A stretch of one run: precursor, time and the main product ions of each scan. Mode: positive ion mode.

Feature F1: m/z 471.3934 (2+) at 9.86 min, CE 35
215.0638/10
255.2673/8
257.3319/13
328.9084/9
340.9720/19
342.0556/48
354.8195/14
357.0011/15
373.1211/20
374.9222/16
397.2249/9
412.5486/10
425.7403/35
435.4791/20
442.9166/47
443.9496/11
449.3163/38
451.1010/51
452.0321/10
452.9294/25
459.3569/100
459.9714/7
466.4840/21
479.7009/24
489.8420/9
556.8651/10
573.0040/13
624.1266/42

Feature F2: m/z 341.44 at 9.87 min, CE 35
98.0599/14
286.9816/72
295.0867/47
299.8128/21
316.9845/100
324.0481/8

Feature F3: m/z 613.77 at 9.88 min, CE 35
214.9313/43
458.8339/6
474.8812/28
478.9437/19
482.8873/100
483.7262/14
490.0185/3
499.1823/14
500.0000/11
501.0404/3
501.8963/11
516.7667/5
517.6539/5
523.4799/5
532.7861/4
540.8670/3
548.8766/4
585.1108/4
586.1277/27
588.6583/4
590.2321/12
591.6467/5
593.5988/14
599.7885/19
602.0712/28
603.0701/6
604.2291/8
605.0696/8

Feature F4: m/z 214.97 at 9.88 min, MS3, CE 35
127.1375/100
170.8172/45

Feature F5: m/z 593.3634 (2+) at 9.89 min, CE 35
458.8933/5
463.0354/17
463.9767/4
474.8359/2
476.9295/8
478.2697/6
478.8698/100
479.9059/10

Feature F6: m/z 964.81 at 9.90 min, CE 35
346.0262/6
399.2092/4
443.1517/4
460.2955/8
474.8895/2
479.3144/10
556.9824/9
590.9265/4
605.3088/7
683.2768/3
704.7906/4
706.5715/5
719.0374/6
720.9658/13
736.5457/6
762.3032/6
775.4711/3
830.7043/8
833.8005/6
834.6431/41
835.6548/5
836.8563/3
849.0622/15
849.9825/7
850.7726/100
896.9956/23
936.6765/6
954.5179/3

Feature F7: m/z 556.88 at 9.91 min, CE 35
426.4203/2
427.1534/3
441.9275/3
442.9147/100
458.8456/3
460.1346/2
460.9183/3
474.8040/3
482.0413/2
483.0123/6
484.8574/2
496.2548/4
502.1749/3
528.7674/6
536.6086/7
540.0812/2
544.1310/3
544.8267/3

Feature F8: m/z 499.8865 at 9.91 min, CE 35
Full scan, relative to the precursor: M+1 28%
273.1539/3
274.1505/3
337.3478/4
345.0203/6
368.9755/55
369.9847/100
370.9441/78
384.9218/77
385.9536/64
387.0196/30
387.8010/18
388.8310/10
402.8639/10
404.0596/13
410.8320/3
412.0929/4
423.5049/6
425.9958/4
426.8784/15
454.5427/5
455.3549/3
470.9280/10
472.1514/24
472.8904/21
475.0083/4
479.5101/6
481.3430/13
491.0909/15

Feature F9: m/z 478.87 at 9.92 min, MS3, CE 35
214.9523/9
216.0364/3
219.0590/4
344.8893/26
346.1680/2
348.9175/100
366.3336/13
366.9351/2

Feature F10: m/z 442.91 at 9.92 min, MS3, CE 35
214.9178/5
312.8695/2
328.9099/100
345.8544/3
346.7170/5

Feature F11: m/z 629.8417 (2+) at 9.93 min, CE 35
422.4121/5
460.9579/16
467.4246/5
474.8381/14
483.0858/5
500.0543/70
501.0900/5
514.7930/22
516.0886/17
517.8143/23
529.6104/39
556.8901/25
572.7344/5
574.7722/19
586.8326/5
592.8237/14
600.7434/10
602.0264/100
605.9659/17
642.6389/6
650.4205/9
665.2989/10
686.8709/5
715.4488/5
842.1345/15
842.7731/6
849.8920/6
973.7442/21

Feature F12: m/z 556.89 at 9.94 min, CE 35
427.2338/3
442.8621/100
443.6935/6
459.9216/3
474.9410/5
502.1863/3
528.9373/2
533.2839/7
544.2257/5

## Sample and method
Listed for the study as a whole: food metagenome, blank sample
Acquired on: LTQ-FT (Thermo Fisher Scientific)
Sample: food: Lactic acid bacteria beverages; organism: food metagenome
Data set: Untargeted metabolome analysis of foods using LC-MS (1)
